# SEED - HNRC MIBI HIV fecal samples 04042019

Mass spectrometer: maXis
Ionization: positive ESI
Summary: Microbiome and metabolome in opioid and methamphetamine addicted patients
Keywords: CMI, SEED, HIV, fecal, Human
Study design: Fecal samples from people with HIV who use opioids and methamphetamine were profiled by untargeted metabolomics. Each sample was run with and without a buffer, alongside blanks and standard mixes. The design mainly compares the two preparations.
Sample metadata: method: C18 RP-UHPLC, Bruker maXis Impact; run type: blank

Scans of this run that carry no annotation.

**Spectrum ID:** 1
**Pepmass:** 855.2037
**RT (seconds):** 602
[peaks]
73.049 5
184.889 6
216.925 7
218.920 6
281.052 5
284.817 7
285.812 5
299.069 6
342.769 5
343.013 6
355.069 7
356.068 5
357.068 12
372.104 5
400.733 5
431.085 6
519.263 5
855.205 100

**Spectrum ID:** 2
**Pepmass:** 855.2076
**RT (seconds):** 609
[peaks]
216.922 1
223.064 3
224.062 1
266.998 2
281.052 5
282.055 3
287.006 1
297.080 1
298.085 1
299.065 4
300.065 1
301.059 1
341.018 3
343.017 2
355.072 12
356.071 8
357.068 8
358.066 2
359.029 2
360.032 3
361.032 1
371.098 3
372.101 3
373.101 3
429.088 3
430.089 3
431.092 2
855.206 100

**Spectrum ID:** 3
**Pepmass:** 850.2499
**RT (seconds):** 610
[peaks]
73.047 6
147.066 6
149.044 10
207.033 9
221.086 6
223.065 30
225.043 7
266.997 16
281.052 29
282.055 6
285.014 5
297.079 6
299.062 22
341.019 29
342.024 10
343.014 6
355.072 100
356.071 33
357.068 24
359.029 15
361.033 6
371.100 27
372.103 17
415.037 9
429.093 23
430.093 14
431.086 7
445.121 13

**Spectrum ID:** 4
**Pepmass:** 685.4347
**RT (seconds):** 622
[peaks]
158.964 1
196.860 1
206.895 1
216.923 2
226.951 1
559.521 1
683.430 1
685.435 100

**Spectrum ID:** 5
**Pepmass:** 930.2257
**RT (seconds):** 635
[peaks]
223.065 8
267.996 5
281.057 6
301.064 6
341.014 7
342.017 6
355.068 21
356.070 17
357.070 16
358.075 11
359.027 5
371.102 12
372.104 5
373.102 8
430.097 13
431.082 9
432.092 7
447.118 5
871.220 5
930.226 100

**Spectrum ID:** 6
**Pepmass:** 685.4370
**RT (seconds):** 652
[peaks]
685.436 100
685.552 1

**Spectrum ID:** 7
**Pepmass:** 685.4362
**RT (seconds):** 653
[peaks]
685.436 100

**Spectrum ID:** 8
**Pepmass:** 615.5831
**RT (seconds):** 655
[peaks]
216.921 14
218.918 8
226.948 7
559.515 9
613.573 7
615.581 100
